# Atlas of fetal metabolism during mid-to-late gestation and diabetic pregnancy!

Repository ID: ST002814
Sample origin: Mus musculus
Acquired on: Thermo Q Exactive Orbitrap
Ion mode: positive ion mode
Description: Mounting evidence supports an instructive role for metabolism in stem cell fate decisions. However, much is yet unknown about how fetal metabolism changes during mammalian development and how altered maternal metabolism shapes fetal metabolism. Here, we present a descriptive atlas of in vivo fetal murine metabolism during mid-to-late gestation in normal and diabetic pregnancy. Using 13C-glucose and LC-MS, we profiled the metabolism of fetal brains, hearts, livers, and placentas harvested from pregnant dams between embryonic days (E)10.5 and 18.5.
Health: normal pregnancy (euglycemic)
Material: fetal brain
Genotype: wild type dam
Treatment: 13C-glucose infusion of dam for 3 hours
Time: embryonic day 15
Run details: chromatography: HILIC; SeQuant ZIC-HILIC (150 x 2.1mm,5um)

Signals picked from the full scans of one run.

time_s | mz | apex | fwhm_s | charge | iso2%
126 | 217.1544 | 1.1e5 | 28 | - | -
126 | 348.3101 | 1.0e5 | 25 | - | -
126 | 222.0790 | 9.5e4 | 31 | - | -
129 | 282.3143 | 1.6e5 | 18 | - | -
129 | 130.0862 | 1.0e5 | 34 | - | -
129 | 304.2110 | 9.1e4 | 50 | - | -
129 | 168.1228 | 9.0e4 | 31 | - | -
129 | 207.1587 | 7.1e4 | 19 | - | -
129 | 509.2781 | 6.6e4 | 31 | - | -
129 | 144.1017 | 6.6e4 | 38 | - | -
129 | 353.2656 | 5.5e4 | 25 | - | -
129 | 228.1955 | 5.4e4 | 117 | - | -
132 | 192.0687 | 2.5e5 | 57 | - | -
132 | 462.2970 | 2.3e5 | 16 | - | -
132 | 156.1018 | 1.1e5 | 31 | - | -
132 | 125.0709 | 9.2e4 | 22 | - | -
132 | 201.1879 | 8.7e4 | 28 | - | -
132 | 162.1122 | 6.0e4 | 38 | - | -
135 | 208.1541 | 1.8e5 | 38 | - | -
135 | 151.0963 | 9.3e4 | 31 | - | -
135 | 251.1023 | 9.0e4 | 41 | - | -
135 | 100.0761 | 9.0e4 | 38 | - | -
135 | 784.3846 | 6.4e4 | 19 | - | -
135 | 212.1050 | 6.0e4 | 22 | - | -
135 | 206.1385 | 4.5e4 | 32 | - | -
138 | 579.3675 | 1.5e5 | 25 | 1 | -
138 | 298.2339 | 3.1e4 | 35 | - | -
141 | 509.1838 | 1.4e5 | 35 | 1 | -
141 | 136.0615 | 1.4e5 | 38 | - | -
141 | 212.0147 | 9.2e4 | 32 | - | -
141 | 86.0605 | 9.0e4 | 57 | - | -
141 | 132.1019 | 6.7e4 | 32 | - | -
141 | 193.1174 | 5.5e4 | 38 | - | -
141 | 172.1523 | 4.0e4 | 230 | - | -
141 | 332.3306 | 3.3e4 | 32 | - | -
145 | 174.0218 | 5.9e4 | 41 | - | -
145 | 277.1180 | 5.4e4 | 41 | - | -
145 | 301.1063 | 4.0e4 | 19 | - | -
145 | 207.1237 | 3.7e4 | 130 | - | -
145 | 298.1526 | 3.2e4 | 28 | - | -
